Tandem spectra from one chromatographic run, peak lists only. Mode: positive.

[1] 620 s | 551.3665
# m/z RA
551.359 100
549.281 76
453.284 56
447.480 51
409.330 71
403.246 55
399.224 60
311.266 56
284.106 51
210.119 52

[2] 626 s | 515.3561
# m/z RA
515.351 100
513.410 45
513.068 18
512.508 31
492.883 17
489.798 15
459.206 15
413.043 17
181.945 24
80.945 20

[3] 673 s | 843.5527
# m/z RA
843.549 100
839.226 18
412.943 18
288.184 18
261.167 23
204.133 23
203.129 39
200.121 42
163.105 18
87.042 18

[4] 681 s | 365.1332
# m/z RA
363.201 66
355.817 62
324.326 70
305.203 61
251.071 100
184.894 87
129.069 71
105.029 76
91.057 68
90.976 80

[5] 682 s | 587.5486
# m/z RA
587.548 100
585.500 17
543.508 14
507.004 14
448.855 13
439.329 13
307.259 18
290.846 14
181.938 14
176.064 15

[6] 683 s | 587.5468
# m/z RA
587.550 100
585.916 10
560.489 11
398.132 11
387.210 11
359.197 14
331.873 11
247.212 13
218.919 13
190.906 11

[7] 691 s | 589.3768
# m/z RA
587.548 100
587.458 24
481.410 14
334.231 12
285.000 15
284.967 13
254.827 13
216.928 18
175.100 13
54.050 13

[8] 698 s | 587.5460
# m/z RA
587.544 100
323.167 14
309.140 20
307.227 14
271.015 18
217.921 19
216.923 22
162.995 14
158.970 28
82.955 16

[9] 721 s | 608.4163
# m/z RA
608.418 100
606.410 23
605.418 25
539.165 14
379.228 15
227.203 14
206.810 14
203.124 26
200.124 20
123.037 16

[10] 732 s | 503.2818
# m/z RA
503.282 100
501.374 28
485.315 20
457.275 35
457.161 25
307.110 17
263.981 19
213.011 16
207.097 17
184.888 17

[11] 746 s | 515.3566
# m/z RA
515.356 100
513.420 12
513.402 15
471.454 13
291.810 11
284.270 19
227.023 12
213.069 13
207.108 14
121.007 14

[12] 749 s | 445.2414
# m/z RA
445.239 100
399.239 23
342.192 12
239.020 12
218.917 14
206.893 13
198.093 13
176.065 31
140.960 13
107.967 13

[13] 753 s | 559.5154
# m/z RA
559.516 100
557.498 13
401.267 18
286.987 14
266.888 11
237.020 14
226.950 25
219.912 11
158.967 16
98.032 10

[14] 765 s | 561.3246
# m/z RA
561.325 100
559.518 86
559.378 69
457.279 16
335.228 14
301.144 15
277.156 15
135.006 15
96.086 16
89.037 15

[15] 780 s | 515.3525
# m/z RA
515.352 100
513.461 13
513.416 16
473.276 15
344.831 14
338.811 15
256.261 24
245.153 13
162.991 12
119.996 14

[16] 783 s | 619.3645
# m/z RA
617.414 49
617.338 69
573.350 66
558.172 53
537.381 55
465.979 50
409.268 60
331.160 58
329.113 100
269.927 52

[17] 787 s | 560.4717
# m/z RA
536.354 49
515.323 100
458.292 42
429.362 42
399.240 45
301.043 42
184.068 49
162.998 55
162.045 41
119.129 42

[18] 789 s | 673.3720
# m/z RA
671.466 11
671.399 10
671.337 12
670.431 13
630.566 10
538.386 31
537.393 100
380.000 10
206.976 12
145.111 10

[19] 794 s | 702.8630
# m/z RA
539.775 12
430.917 13
363.929 12
362.920 27
294.939 37
242.933 15
227.957 16
226.952 100
158.962 21
97.103 13

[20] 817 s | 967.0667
# m/z RA
924.010 10
923.010 29
922.013 100
703.864 11
672.980 9
465.228 11
298.905 8
266.908 8
249.131 10
154.133 9

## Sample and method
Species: Mus musculus
Instrument: maXis
Study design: Metabolomes of organs from germ-free and specific pathogen free female mice were profiled to see how the microbiota shapes the chemistry of many body sites. Tissues were extracted with ethanol-water or methanol-water, with blanks and pooled mixes included.
Method: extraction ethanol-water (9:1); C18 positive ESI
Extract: ethanol-water (9:1)
Genotype: specific pathogen free
Health: healthy
Sex: female
Study: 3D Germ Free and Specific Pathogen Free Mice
